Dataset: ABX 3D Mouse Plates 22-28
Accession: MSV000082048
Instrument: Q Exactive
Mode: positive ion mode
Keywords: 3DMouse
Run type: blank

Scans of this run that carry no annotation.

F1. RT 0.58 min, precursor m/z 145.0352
62.9295 ... 74
84.9600 ... 71
97.0076 ... 51
103.9557 ... 61
104.0091 ... 47
116.9515 ... 24
117.9599 ... 25
118.9674 ... 105
121.9662 ... 516
122.0193 ... 999
126.9556 ... 35
145.0347 ... 22

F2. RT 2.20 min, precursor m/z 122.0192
60.9869 ... 34
62.9294 ... 7
78.9971 ... 62
80.0497 ... 8
80.9451 ... 41
80.9929 ... 8
95.0489 ... 7
97.0076 ... 193
99.0033 ... 43
100.0243 ... 25
104.0089 ... 35
116.9663 ... 50
120.0234 ... 8
122.0192 ... 999

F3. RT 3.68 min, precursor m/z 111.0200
56.9651 ... 21
69.9343 ... 81
70.9421 ... 454
70.9582 ... 219
77.9990 ... 42
79.0180 ... 24
83.0604 ... 26
87.0040 ... 189
88.0043 ... 999
88.9525 ... 85
88.9685 ... 45
89.0021 ... 265
97.0095 ... 327
98.0073 ... 71

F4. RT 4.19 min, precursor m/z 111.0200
69.9343 ... 54
70.9421 ... 193
70.9581 ... 108
77.9990 ... 38
78.9992 ... 38
87.0041 ... 187
88.0043 ... 999
88.9526 ... 55
88.9684 ... 36
89.0020 ... 249
97.0096 ... 372
98.0072 ... 89

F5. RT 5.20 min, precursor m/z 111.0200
70.9421 ... 75
70.9581 ... 59
77.9988 ... 28
78.9990 ... 44
87.0041 ... 164
88.0043 ... 999
88.9523 ... 28
89.0020 ... 240
97.0095 ... 318
98.0072 ... 91

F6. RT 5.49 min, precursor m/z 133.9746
64.9276 ... 86
71.9298 ... 24
74.9378 ... 999
90.0007 ... 248
92.9044 ... 186
92.9482 ... 357
99.0062 ... 120
105.0700 ... 29
107.0491 ... 58
115.9641 ... 866
116.9720 ... 151
118.9672 ... 27
119.9564 ... 33
120.9644 ... 24
121.9443 ... 23
123.9647 ... 55
133.9747 ... 180

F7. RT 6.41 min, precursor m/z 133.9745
57.9352 ... 71
64.9277 ... 80
74.9378 ... 999
89.0021 ... 63
90.0008 ... 611
91.0005 ... 139
92.9042 ... 391
92.9482 ... 338
98.0071 ... 40
99.0060 ... 368
100.0056 ... 62
101.0111 ... 39
105.0703 ... 38
115.9641 ... 889
116.9715 ... 60
119.9571 ... 180
123.9647 ... 68
133.9751 ... 123

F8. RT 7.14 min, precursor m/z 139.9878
56.9653 ... 31
57.9353 ... 174
74.0967 ... 51
98.9614 ... 98
116.9720 ... 999
139.9879 ... 49

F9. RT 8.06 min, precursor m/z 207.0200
115.9641 ... 999
116.9726 ... 37
133.9746 ... 220
156.9907 ... 45
165.9909 ... 67
184.0016 ... 105

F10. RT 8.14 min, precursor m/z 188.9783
53.9476 ... 421
148.0875 ... 853
172.0864 ... 999

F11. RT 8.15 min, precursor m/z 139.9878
57.9352 ... 184
74.0966 ... 51
98.9613 ... 102
116.9718 ... 999
139.9878 ... 54

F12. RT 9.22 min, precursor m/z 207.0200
113.9639 ... 36
115.9640 ... 999
133.9745 ... 190
148.0870 ... 34
156.9907 ... 50
165.1136 ... 56
165.9910 ... 106
184.0011 ... 112

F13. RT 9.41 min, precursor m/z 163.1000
50.9401 ... 16
63.9996 ... 18
72.9374 ... 174
90.9478 ... 22
105.0331 ... 77
113.9637 ... 530
122.0713 ... 128
122.0840 ... 25
123.0796 ... 48
131.9744 ... 170
163.0977 ... 999

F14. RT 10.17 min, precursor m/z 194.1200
57.9835 ... 34
58.0655 ... 218
87.9772 ... 51
123.0667 ... 40
134.9987 ... 40
135.0441 ... 737
153.1405 ... 47
194.1169 ... 999

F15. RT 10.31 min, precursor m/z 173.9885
119.1486 ... 181
132.0807 ... 999
159.1051 ... 259

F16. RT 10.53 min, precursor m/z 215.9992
87.9771 ... 999
156.0354 ... 58
168.9841 ... 54
173.9893 ... 443

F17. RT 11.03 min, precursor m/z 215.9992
87.9771 ... 999
173.9886 ... 476
191.8223 ... 43

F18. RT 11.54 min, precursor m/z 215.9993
53.9018 ... 36
84.9769 ... 42
87.9770 ... 999
108.1289 ... 52
125.0182 ... 46
165.0296 ... 57
173.9885 ... 400

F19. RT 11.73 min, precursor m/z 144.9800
62.9294 ... 196
103.9555 ... 150
121.9661 ... 999
144.9821 ... 55
